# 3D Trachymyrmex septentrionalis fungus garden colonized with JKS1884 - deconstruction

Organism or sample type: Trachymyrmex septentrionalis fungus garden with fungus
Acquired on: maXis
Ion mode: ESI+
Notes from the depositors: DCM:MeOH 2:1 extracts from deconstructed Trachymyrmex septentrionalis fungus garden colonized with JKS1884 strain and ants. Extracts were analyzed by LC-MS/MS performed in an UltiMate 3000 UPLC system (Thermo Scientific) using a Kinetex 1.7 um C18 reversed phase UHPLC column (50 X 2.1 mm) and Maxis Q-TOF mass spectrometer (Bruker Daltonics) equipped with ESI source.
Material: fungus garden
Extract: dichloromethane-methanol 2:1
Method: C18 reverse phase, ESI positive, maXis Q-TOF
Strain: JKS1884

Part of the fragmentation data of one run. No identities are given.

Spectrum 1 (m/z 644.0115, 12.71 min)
major (>50%): 602.029, 644.013
moderate (10-50%): 540.008, 557.712, 582.004, 582.034, 603.029
minor (<10%): 518.009, 562.015, 639.955

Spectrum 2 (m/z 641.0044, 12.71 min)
major (>50%): 602.024
moderate (10-50%): 540.013, 582.022, 603.032, 622.026, 641.004
minor (<10%): 331.954, 444.185, 449.767, 637.981

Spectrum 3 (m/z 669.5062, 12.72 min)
major (>50%): 622.029
moderate (10-50%): 539.998, 602.016, 623.031
minor (<10%): 266.916, 459.141, 640.995

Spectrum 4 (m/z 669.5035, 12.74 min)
major (>50%): 622.028
moderate (10-50%): 602.017, 623.034
minor (<10%): 460.023, 477.990, 487.831, 539.999, 582.017, 641.001, 667.988

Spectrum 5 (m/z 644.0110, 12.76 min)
major (>50%): 602.027, 644.010
moderate (10-50%): 539.996, 582.018, 603.022, 622.037
minor (<10%): 289.944, 475.989, 604.036, 637.986

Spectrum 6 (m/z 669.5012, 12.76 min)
major (>50%): 622.027
moderate (10-50%): 540.003, 602.021, 623.035
minor (<10%): 244.910, 568.554, 582.011, 624.019, 641.000, 650.019

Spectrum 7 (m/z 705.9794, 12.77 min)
major (>50%): 644.010
moderate (10-50%): 582.008, 602.023, 622.025, 645.017, 646.011, 685.983, 705.982
minor (<10%): 260.101, 658.301

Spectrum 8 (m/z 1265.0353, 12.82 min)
major (>50%): 644.013
moderate (10-50%): 622.030, 645.008
minor (<10%): 533.799, 578.866, 621.897, 623.046, 643.912, 646.011, 1013.515

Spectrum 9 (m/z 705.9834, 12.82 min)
major (>50%): 644.019
moderate (10-50%): 602.019, 645.020, 705.982
minor (<10%): 582.017, 603.017, 608.076, 622.032, 643.942, 685.966

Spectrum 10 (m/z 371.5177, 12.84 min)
major (>50%): 100.972, 218.884, 280.974, 290.982, 294.854, 297.995, 299.996, 313.937, 329.001, 351.962

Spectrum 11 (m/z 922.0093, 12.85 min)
major (>50%): 922.015
moderate (10-50%): 622.032
minor (<10%): 305.258, 532.956, 551.411, 582.413, 613.224, 623.018, 643.993, 804.613

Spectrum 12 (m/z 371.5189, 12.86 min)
major (>50%): 118.985, 145.999, 247.928, 270.978, 280.988, 290.010, 298.990, 300.984, 317.995

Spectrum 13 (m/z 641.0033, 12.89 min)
major (>50%): 602.023
moderate (10-50%): 582.020, 603.023
minor (<10%): 455.991, 622.031, 637.992, 641.003

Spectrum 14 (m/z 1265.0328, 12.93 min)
major (>50%): 644.011
moderate (10-50%): 622.026, 645.027
minor (<10%): 226.953, 646.018, 720.832, 827.783, 1076.138, 1138.126

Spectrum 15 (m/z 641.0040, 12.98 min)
major (>50%): 602.024
moderate (10-50%): 603.028, 641.003
minor (<10%): 331.958, 518.003, 582.020, 622.034

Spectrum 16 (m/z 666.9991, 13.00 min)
major (>50%): 622.028
moderate (10-50%): 602.030, 623.030
minor (<10%): 540.010, 558.012, 582.020, 638.986, 641.004

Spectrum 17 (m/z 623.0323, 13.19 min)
major (>50%): 540.006, 623.031
moderate (10-50%): 331.954, 393.971, 413.976, 415.973, 455.987, 475.992, 477.989, 558.017

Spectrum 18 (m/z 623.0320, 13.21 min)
major (>50%): 540.006, 623.031
moderate (10-50%): 393.970, 413.976, 415.972, 455.986, 475.993, 477.988, 541.007, 558.016

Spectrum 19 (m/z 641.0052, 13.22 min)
major (>50%): 602.024
moderate (10-50%): 540.005, 603.022
minor (<10%): 245.935, 275.982, 298.875, 393.959, 562.003, 584.015, 641.008

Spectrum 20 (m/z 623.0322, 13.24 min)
major (>50%): 540.006, 623.031
moderate (10-50%): 331.954, 393.970, 413.976, 415.972, 455.985, 475.992, 477.989, 558.015

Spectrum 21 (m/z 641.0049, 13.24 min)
major (>50%): 602.023
moderate (10-50%): 540.008, 582.028, 603.028
minor (<10%): 249.149, 331.064, 527.123, 538.009, 622.010, 638.984

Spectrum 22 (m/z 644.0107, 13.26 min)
major (>50%): 602.026, 644.010
moderate (10-50%): 582.009, 603.022, 637.958
minor (<10%): 455.983, 518.005, 522.014, 538.029, 579.886

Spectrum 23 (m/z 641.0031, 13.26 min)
major (>50%): 602.023
moderate (10-50%): 455.998, 603.039
minor (<10%): 308.946, 347.185, 538.022, 540.002, 557.016, 601.838, 603.987

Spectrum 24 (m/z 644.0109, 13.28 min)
major (>50%): 602.021, 644.014
moderate (10-50%): 518.003, 540.002, 582.010, 603.032
minor (<10%): 294.934, 562.002, 597.951, 641.016

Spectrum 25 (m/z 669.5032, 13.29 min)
major (>50%): 622.032
moderate (10-50%): 602.027, 623.031
minor (<10%): 290.997, 370.261, 444.175, 518.010, 540.005, 603.032, 648.980

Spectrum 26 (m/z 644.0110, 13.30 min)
major (>50%): 602.026, 644.013
moderate (10-50%): 582.004, 603.019
minor (<10%): 106.048, 157.000, 212.915, 518.000, 601.940, 638.974

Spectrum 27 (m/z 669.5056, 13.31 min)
major (>50%): 622.026
moderate (10-50%): 540.011, 602.015, 623.028, 623.055, 640.991
minor (<10%): 331.959, 624.037, 641.535, 649.016

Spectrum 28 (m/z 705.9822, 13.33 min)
major (>50%): 644.006, 705.983
moderate (10-50%): 582.024, 602.025, 622.023, 645.018, 685.979
minor (<10%): 562.017, 603.021, 677.963

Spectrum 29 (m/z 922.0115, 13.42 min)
major (>50%): 922.021
moderate (10-50%): 644.018
minor (<10%): 219.039, 255.091, 303.082, 305.130, 305.247, 334.846, 494.750, 622.024

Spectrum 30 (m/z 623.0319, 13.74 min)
major (>50%): 540.006, 623.032
moderate (10-50%): 393.970, 413.976, 415.973, 455.987, 475.993, 477.989, 541.010, 558.016
